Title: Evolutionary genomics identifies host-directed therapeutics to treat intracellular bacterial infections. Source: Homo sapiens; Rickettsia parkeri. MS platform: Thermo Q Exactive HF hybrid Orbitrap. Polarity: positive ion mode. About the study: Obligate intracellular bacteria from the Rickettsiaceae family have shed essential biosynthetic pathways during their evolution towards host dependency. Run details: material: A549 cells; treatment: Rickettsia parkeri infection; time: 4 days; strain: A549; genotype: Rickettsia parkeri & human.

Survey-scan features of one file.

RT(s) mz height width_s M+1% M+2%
412 754.925 1.3e6 6 - -
412 779.849 2.9e5 5 - -
413 733.996 2.2e6 10 11 83
413 731.999 1.9e6 9 12 -
413 737.990 1.1e6 10 - -
413 730.002 9.1e5 10 11 -
413 739.987 4.9e5 9 8 35
413 572.989 2.9e5 8 - -
413 358.979 2.6e5 8 - -
413 573.988 2.5e5 9 - -
414 564.522 2.6e5 6 - -
414 563.523 2.6e5 11 - -
415 86.096 4.9e5 2 - -
415 158.118 1.1e6 4 9 -
415 497.060 2.4e5 5 - -
416 552.060 3.5e5 4 - -
416 714.065 3.5e5 4 - -
416 712.067 3.4e5 4 - -
416 444.056 3.2e5 4 20 107
416 553.059 3.1e5 4 - -
416 716.062 2.5e5 4 - -
416 340.047 2.5e5 4 - -
416 551.061 2.3e5 4 - -
416 554.057 2.3e5 4 - -
417 86.096 1.4e6 2 - -
417 118.065 2.8e6 3 - -
417 112.051 2.8e5 5 - -
418 244.093 4.3e5 5 - -
418 166.072 2.9e5 3 - -
419 112.896 2.6e6 2 - -
419 295.165 2.6e5 7 - -
419 336.690 2.5e5 5 - -
419 338.688 2.4e5 3 - -
420 252.045 9.4e5 8 12 -
420 114.893 8.5e5 8 - -
421 123.055 1.8e6 6 - -
421 100.076 1.7e6 7 - -
421 74.096 1.2e6 7 - -
421 102.128 6.5e5 27 - -
421 113.107 4.4e5 4 - -
421 134.027 4.1e5 5 - -
421 162.076 4.1e5 24 - -
421 262.758 2.5e5 5 - -
421 205.121 1.3e6 3 - -
421 144.102 1.1e6 2 - -
421 206.136 9.6e5 4 - -
421 242.079 9.1e5 3 - -
421 93.074 3.3e5 26 - -
421 79.990 3.3e5 10 - -
421 145.050 2.5e5 4 - -
421 186.828 2.4e5 4 - -
421 447.238 2.3e5 3 - -
422 85.028 2.1e6 4 5 -
422 214.101 4.9e5 6 - -
422 119.068 3.5e5 29 - -
422 203.306 3.0e5 4 - -
422 204.945 3.0e5 4 - -
422 77.039 2.9e5 9 - -
422 258.108 4.2e5 3 - -
422 240.765 2.6e5 6 - -
423 314.698 2.6e5 6 - -
424 141.959 8.1e5 13 - -
424 184.985 3.4e5 13 - -
424 123.055 1.4e6 3 - -
424 313.143 7.5e5 29 - -
424 186.069 4.3e5 3 - -
424 243.170 3.8e5 4 - -
425 214.080 4.0e5 6 - -
425 61.040 4.0e5 30 - -
425 88.112 2.6e5 27 - -
425 118.086 2.0e6 7 - -
425 106.086 1.9e6 3 4 -
425 100.076 1.5e6 4 - -
425 119.082 5.9e5 3 - -
425 329.005 4.4e5 30 - -
425 88.076 6.1e5 7 - -
425 198.176 2.3e5 27 - -
426 428.204 3.3e5 4 19 -
426 214.077 5.3e5 8 - -
426 214.101 4.4e5 2 - -
426 77.039 3.0e5 4 - -
427 182.985 2.7e6 11 5 -
427 186.112 1.9e6 5 11 -
427 172.956 5.6e5 13 - -
429 217.166 4.5e5 2 - -
429 353.192 2.5e6 3 15 -
429 130.086 1.3e6 3 - -
429 186.076 1.2e6 5 5 -
429 69.070 7.2e5 3 - -
429 138.055 6.7e5 5 - -
429 263.024 6.2e5 4 - -
429 241.112 4.8e5 3 - -
429 144.065 4.2e5 5 - -
429 195.157 3.3e5 27 - -
429 96.044 2.6e5 18 - -
430 280.074 2.3e5 4 - -
430 322.055 1.5e6 4 12 -
430 118.447 4.2e5 4 - -
430 117.726 3.6e5 3 - -
430 465.169 2.7e5 4 - -
431 152.057 1.4e6 4 - -
431 77.039 3.1e5 5 - -
431 306.081 2.9e5 4 - -
431 150.112 2.5e5 20 - -
431 314.146 2.4e5 13 - -
431 176.139 1.4e6 3 - -
431 115.087 1.2e6 3 - -
431 235.165 1.1e6 3 - -
431 283.150 4.0e5 5 - -
432 140.068 8.9e5 3 - -
432 135.102 6.6e5 19 - -
432 162.124 3.5e5 3 - -
432 180.159 3.4e5 27 - -
432 313.122 3.2e5 5 - -
432 149.023 3.0e5 27 - -
432 86.060 2.4e5 17 - -
432 91.054 2.3e5 7 - -
432 171.149 9.1e5 26 - -
432 327.008 5.1e5 27 - -
432 117.727 4.5e5 2 - -
432 70.065 3.2e5 7 - -
432 226.120 2.4e5 5 - -
432 224.201 2.4e5 27 - -
432 90.055 2.4e5 24 - -
433 249.127 2.5e6 5 12 -
433 479.261 2.1e6 3 31 -
433 233.112 4.9e5 29 - -
433 141.113 3.6e5 17 - -
433 237.123 1.1e6 6 - -
433 203.031 2.9e5 9 - -
434 74.096 1.4e6 8 - -
434 144.102 9.0e5 4 - -
434 72.081 3.6e5 31 - -
434 214.080 5.2e5 7 - -
435 77.039 2.7e5 12 - -
435 218.158 8.0e5 3 - -
435 175.054 5.0e5 9 - -
435 440.260 3.2e5 2 - -
435 306.112 4.3e5 4 14 -
435 314.009 2.5e5 4 - -
436 100.076 1.5e6 3 - -
436 182.056 2.8e5 3 - -
436 206.102 1.2e6 4 8 -
436 469.200 6.5e5 3 22 -
436 182.102 2.6e5 6 - -
437 89.071 5.0e5 7 - -
437 419.232 2.6e6 4 20 4
437 117.102 3.6e5 5 - -
438 214.077 4.7e5 14 - -
438 100.076 1.6e6 3 - -
438 74.096 1.3e6 4 - -
438 401.250 8.3e5 3 21 -
438 136.062 6.6e5 11 - -
438 114.066 6.5e5 13 7 -
438 300.192 3.8e5 8 - -
438 187.058 3.1e5 5 - -
439 89.071 1.0e6 4 - -
439 116.071 4.0e5 12 - -
440 72.044 5.1e5 4 - -
440 74.060 4.5e5 18 - -
440 227.043 4.0e5 3 - -
440 95.049 3.9e5 29 - -
441 189.087 4.0e5 2 - -
441 74.096 1.5e6 2 - -
441 106.086 1.4e6 5 4 -
441 141.082 9.9e5 2 7 -
441 132.102 9.6e5 3 - -
441 104.053 8.6e5 2 - -
441 88.076 8.3e5 18 4 -
441 157.102 7.5e5 2 - -
441 130.159 5.7e5 25 - -
441 74.060 5.3e5 5 - -
441 135.101 5.3e5 6 - -
441 122.081 4.9e5 8 - -
441 235.111 4.8e5 3 - -
441 83.060 4.5e5 27 - -
441 211.069 4.0e5 3 - -
441 112.103 4.0e5 2 - -
441 184.073 2.3e5 13 - -
442 123.055 1.9e6 22 - -
442 241.154 1.3e6 10 - -
442 138.055 1.0e6 3 7 -
442 142.948 4.9e5 2 - -
443 255.097 2.4e6 4 10 -
443 203.053 5.3e5 6 - -
445 194.022 5.5e5 5 - -
445 401.287 5.8e5 4 - -
445 513.238 3.3e5 3 - -
445 424.253 3.3e5 3 - -
446 168.099 6.3e5 4 - -
446 202.072 4.8e5 5 - -
446 423.269 3.3e5 4 22 -
446 445.251 2.7e5 4 - -
446 256.090 2.3e5 5 - -
446 218.920 8.8e5 6 - -
446 80.948 1.8e6 4 - -
447 216.923 2.6e6 8 - -
447 105.042 2.3e6 6 - -
447 82.945 6.7e5 6 - -
447 352.897 6.3e5 6 - -
